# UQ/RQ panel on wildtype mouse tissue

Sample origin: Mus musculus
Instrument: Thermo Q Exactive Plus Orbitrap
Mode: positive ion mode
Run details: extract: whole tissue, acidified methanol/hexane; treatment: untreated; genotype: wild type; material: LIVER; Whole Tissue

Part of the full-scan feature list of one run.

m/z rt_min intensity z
890.575 3.89 1.7e4 -
858.522 3.91 1.7e4 -
641.546 3.91 1.7e4 -
840.546 3.93 3.7e4 1
758.345 3.93 2.1e4 -
874.536 3.93 1.9e4 1
816.555 3.93 1.7e4 -
901.561 3.93 1.6e4 -
689.560 3.95 4.5e4 1
789.616 3.95 4.4e4 -
906.611 3.95 4.3e4 -
876.556 3.95 3.3e4 1
802.543 3.95 3.1e4 1
774.601 3.95 2.9e4 -
883.532 3.95 2.4e4 1
856.585 3.96 4.7e4 -
885.547 3.96 3.3e4 -
758.280 3.96 2.6e4 -
758.799 3.96 1.9e4 -
823.578 3.96 1.8e4 -
844.542 3.96 1.7e4 -
902.580 3.97 4.0e4 1
651.534 3.97 3.9e4 -
857.578 3.97 2.0e4 -
818.585 3.98 4.7e4 -
815.694 3.98 4.6e4 -
829.554 3.98 4.2e4 -
720.561 3.98 3.1e4 -
605.547 3.98 2.8e4 1
751.525 3.98 2.5e4 -
758.855 3.98 2.2e4 -
762.221 3.99 4.0e4 1
724.518 3.99 2.1e4 -
870.701 3.99 2.0e4 -
844.689 3.99 1.8e4 -
800.463 3.99 1.7e4 -
789.639 4.00 4.7e4 -
730.555 4.00 4.3e4 -
763.407 4.00 4.1e4 1
762.278 4.00 3.4e4 -
824.566 4.00 2.5e4 -
704.548 4.00 2.1e4 -
614.482 4.00 1.9e4 -
928.578 4.00 1.7e4 -
703.558 4.01 3.1e4 -
860.631 4.01 2.9e4 -
800.595 4.01 1.9e4 -
846.611 4.01 1.7e4 -
728.564 4.02 3.8e4 -
819.588 4.02 2.6e4 -
624.500 4.02 2.2e4 -
671.505 4.03 2.7e4 -
872.716 4.03 2.1e4 -
844.678 4.03 1.8e4 -
822.574 4.04 4.4e4 -
693.528 4.04 2.8e4 -
854.572 4.04 2.5e4 -
704.537 4.04 1.7e4 -
855.743 4.05 1.9e4 -
604.395 4.05 1.6e4 -
779.581 4.06 4.9e4 -
919.725 4.06 2.1e4 -
900.760 4.06 1.8e4 -
938.457 4.06 1.7e4 -
701.406 4.07 4.0e4 1
645.378 4.07 1.6e4 -
600.472 4.08 4.5e4 -
617.509 4.08 2.6e4 -
838.548 4.08 2.5e4 1
630.462 4.08 2.1e4 -
853.730 4.08 2.0e4 -
721.504 4.08 2.0e4 -
856.749 4.08 1.7e4 -
604.532 4.09 4.1e4 -
679.479 4.09 3.7e4 -
729.558 4.09 2.5e4 -
890.644 4.09 2.1e4 -
822.599 4.10 3.1e4 -
645.490 4.10 2.3e4 -
635.462 4.11 4.9e4 -
685.410 4.11 4.2e4 -
774.597 4.11 4.0e4 -
878.499 4.11 3.0e4 -
881.756 4.11 2.8e4 -
649.503 4.11 2.5e4 -
610.494 4.11 2.3e4 -
609.499 4.11 2.3e4 -
833.439 4.11 1.9e4 -
883.764 4.11 1.8e4 -
856.739 4.11 1.7e4 -
896.760 4.12 3.6e4 -
602.521 4.12 3.5e4 -
660.489 4.12 3.1e4 -
879.740 4.12 2.3e4 -
671.489 4.12 2.1e4 -
609.490 4.12 1.8e4 -
618.426 4.12 1.8e4 -
646.471 4.12 1.8e4 -
676.423 4.12 1.6e4 -
730.571 4.13 5.0e4 1
